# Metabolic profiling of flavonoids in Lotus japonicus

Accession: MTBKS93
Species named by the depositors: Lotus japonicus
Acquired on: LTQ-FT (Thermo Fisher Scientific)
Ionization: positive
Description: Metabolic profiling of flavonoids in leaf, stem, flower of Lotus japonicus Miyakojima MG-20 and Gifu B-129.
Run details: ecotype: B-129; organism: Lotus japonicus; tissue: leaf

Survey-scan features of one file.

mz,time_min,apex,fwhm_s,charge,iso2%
611.2846,56.07,2.7e4,3,-,-
309.9982,56.15,8.7e4,2,-,-
1164.6079,56.15,3.4e4,3,1,-
481.9850,56.15,2.8e4,2,-,-
405.2066,56.19,2.1e4,14,2,-
308.0008,56.26,8.8e4,3,-,-
482.9799,56.26,6.0e4,3,-,-
817.9612,56.26,2.0e4,3,1,-
550.8479,56.27,2.1e4,24,-,-
304.6405,56.27,1.6e4,12,-,-
1118.7186,56.29,6.4e4,6,-,-
674.1296,56.29,2.9e4,9,-,-
820.9770,56.29,2.5e4,38,-,-
405.2075,56.29,2.2e4,9,2,-
841.8742,56.29,1.9e4,8,-,-
309.9974,56.29,1.6e4,9,-,-
311.9931,56.29,2.6e4,4,-,-
1123.6193,56.29,1.9e4,7,-,-
378.0359,56.31,4.9e4,3,-,-
1101.6519,56.35,2.4e4,46,-,-
816.9630,56.36,4.5e4,3,-,-
1119.7226,56.39,6.7e4,4,-,-
816.9630,56.44,6.4e4,5,-,-
540.6147,56.44,2.5e4,3,-,-
405.4566,56.44,1.7e4,12,-,-
1361.7572,56.47,2.6e4,10,-,-
1102.6561,56.47,1.7e4,5,-,-
478.9855,56.48,1.0e5,3,-,-
812.9218,56.48,4.0e4,4,-,-
405.2067,56.52,2.1e4,3,2,-
309.9973,56.52,1.6e4,8,-,-
482.9794,56.53,6.3e4,3,-,-
1124.6396,56.56,1.7e4,7,-,-
405.4583,56.58,1.8e4,11,-,-
540.9465,56.61,4.2e4,3,-,-
1123.6380,56.61,2.2e4,4,-,-
815.9704,56.61,1.6e4,3,-,-
478.9885,56.62,9.7e4,3,-,-
308.0002,56.63,1.6e4,6,-,-
816.9642,56.64,4.1e4,2,-,-
